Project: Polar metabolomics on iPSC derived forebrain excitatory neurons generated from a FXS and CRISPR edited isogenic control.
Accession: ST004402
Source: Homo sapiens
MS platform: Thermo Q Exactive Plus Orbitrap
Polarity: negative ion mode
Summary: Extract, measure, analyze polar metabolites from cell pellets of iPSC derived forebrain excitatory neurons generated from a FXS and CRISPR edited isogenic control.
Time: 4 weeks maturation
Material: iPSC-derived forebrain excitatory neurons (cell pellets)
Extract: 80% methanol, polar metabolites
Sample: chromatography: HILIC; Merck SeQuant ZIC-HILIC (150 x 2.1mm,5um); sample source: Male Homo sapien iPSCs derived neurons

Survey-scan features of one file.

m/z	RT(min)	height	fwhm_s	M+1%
135.038	15.31	4.3e4	12	-
153.066	15.31	3.9e4	10	-
126.019	15.31	3.9e4	30	-
221.104	15.31	3.7e4	4	-
163.050	15.31	3.7e4	7	-
256.084	15.31	3.7e4	6	-
188.046	15.31	3.4e4	7	-
227.105	15.31	3.4e4	16	-
264.100	15.31	3.3e4	4	-
134.071	15.33	1.0e5	17	-
92.032	15.33	3.3e4	6	-
213.186	15.36	4.6e4	74	-
116.923	15.38	4.3e4	32	-
94.003	15.41	1.5e5	16	-
118.003	15.41	7.4e4	10	-
218.104	15.41	3.2e4	16	-
153.030	15.43	6.3e4	17	-
94.040	15.43	6.1e4	16	-
219.088	15.43	5.8e4	17	-
168.041	15.43	5.3e4	12	-
119.035	15.43	4.8e4	17	-
174.041	15.43	4.7e4	17	-
201.089	15.43	4.4e4	13	-
186.067	15.43	4.2e4	23	-
206.068	15.43	4.2e4	15	-
188.082	15.43	4.2e4	17	-
122.071	15.43	4.1e4	7	-
258.100	15.43	4.1e4	15	-
127.014	15.43	3.8e4	30	-
108.032	15.43	3.6e4	7	-
209.067	15.43	3.5e4	6	-
231.100	15.43	3.4e4	4	-
196.935	15.43	3.4e4	17	-
117.020	15.48	1.6e5	6	-
135.019	15.48	9.0e4	17	-
123.030	15.48	6.1e4	16	-
72.992	15.48	4.6e4	13	-
182.056	15.48	4.2e4	10	-
153.066	15.48	4.0e4	10	-
194.056	15.48	3.9e4	6	-
215.057	15.48	3.8e4	9	-
164.057	15.48	3.6e4	23	-
234.100	15.48	3.5e4	3	-
257.079	15.48	3.3e4	12	-
92.013	15.48	3.2e4	15	-
100.003	15.50	5.4e4	16	-
280.095	15.50	3.8e4	4	-
122.966	15.50	3.8e4	39	-
254.105	15.50	3.5e4	9	-
238.085	15.50	3.3e4	4	-
219.175	15.50	3.2e4	6	-
134.894	15.60	2.5e5	77	-
196.909	15.60	4.4e4	64	-
199.133	15.60	3.6e4	49	-
216.934	15.60	3.2e4	7	-
116.932	15.62	3.8e4	12	-
160.892	15.62	3.4e4	20	-
185.118	15.62	3.4e4	33	-
163.039	15.65	3.3e4	23	-
94.971	15.67	4.3e4	25	-
116.923	15.70	3.7e4	7	-
119.035	15.74	5.5e4	20	-
115.014	15.74	4.5e4	16	-
137.054	15.74	3.7e4	9	-
123.066	15.74	3.1e4	6	-
146.046	15.77	5.1e4	20	-
187.073	15.77	4.0e4	17	-
186.041	15.77	3.8e4	6	-
158.054	15.77	3.6e4	25	-
134.054	15.77	3.5e4	9	-
116.932	15.77	3.4e4	12	-
188.082	15.77	3.3e4	10	-
117.020	15.79	1.3e5	15	-
97.003	15.79	4.7e4	19	-
201.089	15.79	4.4e4	6	-
123.038	15.79	4.3e4	12	-
218.104	15.79	4.1e4	26	-
116.923	15.79	3.5e4	6	-
188.046	15.79	3.4e4	17	-
118.008	15.79	3.2e4	12	-
168.041	15.82	5.3e4	17	-
160.892	15.84	3.4e4	6	-
294.831	15.87	4.0e4	110	-
196.935	15.87	3.6e4	26	-
117.020	15.91	1.0e5	7	-
178.073	15.91	3.7e4	6	-
116.923	15.94	3.9e4	12	-
118.003	15.96	4.7e4	12	-
117.020	15.99	7.3e4	10	-
153.066	15.99	4.3e4	26	-
91.930	15.99	3.9e4	10	-
165.018	15.99	3.4e4	20	-
94.037	16.04	4.3e4	67	-
123.038	16.04	3.2e4	12	-
164.890	16.11	3.7e4	41	-
94.992	16.13	2.1e5	144	-
146.046	16.13	7.7e4	7	-
215.068	16.13	5.5e4	35	-
227.068	16.13	5.1e4	5	-
221.068	16.13	4.3e4	4	-
197.083	16.13	4.1e4	23	-
268.096	16.13	4.1e4	3	-
160.070	16.13	3.6e4	6	-
273.111	16.13	3.6e4	7	-
122.054	16.13	3.6e4	6	-
185.118	16.13	3.4e4	17	-
122.071	16.13	3.4e4	38	-
231.100	16.13	3.4e4	8	-
148.070	16.13	3.4e4	6	-
141.091	16.13	3.4e4	22	-
245.079	16.13	3.2e4	4	-
248.079	16.13	3.2e4	6	-
105.988	16.18	3.9e4	32	-
91.039	16.20	4.5e4	103	-
140.965	16.23	3.2e4	10	-
115.920	16.25	3.5e4	54	-
117.020	16.28	1.9e5	15	-
107.037	16.28	6.9e4	15	-
220.084	16.28	6.7e4	6	-
123.030	16.28	6.6e4	16	-
186.067	16.28	5.7e4	9	-
139.014	16.28	5.2e4	10	-
215.057	16.28	5.1e4	15	-
160.070	16.28	4.9e4	9	-
76.003	16.28	4.9e4	16	-
201.089	16.28	4.7e4	13	-
163.050	16.28	4.7e4	46	-
72.992	16.28	4.5e4	17	-
215.068	16.28	4.4e4	13	-
187.073	16.28	4.4e4	19	-
109.003	16.28	4.0e4	10	-
164.057	16.28	4.0e4	29	-
119.043	16.28	4.0e4	6	-
95.060	16.28	3.7e4	22	-
181.072	16.28	3.5e4	13	-
227.105	16.28	3.5e4	10	-
188.082	16.28	3.4e4	7	-
216.052	16.28	3.3e4	13	-
121.003	16.28	3.2e4	23	-
207.088	16.30	6.2e4	29	-
168.077	16.30	3.4e4	19	-
145.040	16.30	3.2e4	15	-
135.038	16.33	4.4e4	16	-
122.071	16.33	3.9e4	7	-
217.084	16.33	3.7e4	6	-
197.057	16.33	3.6e4	15	-
127.014	16.35	3.5e4	15	-
129.045	16.35	3.2e4	6	-
116.931	16.40	3.9e4	15	-
176.065	16.42	3.4e4	9	-
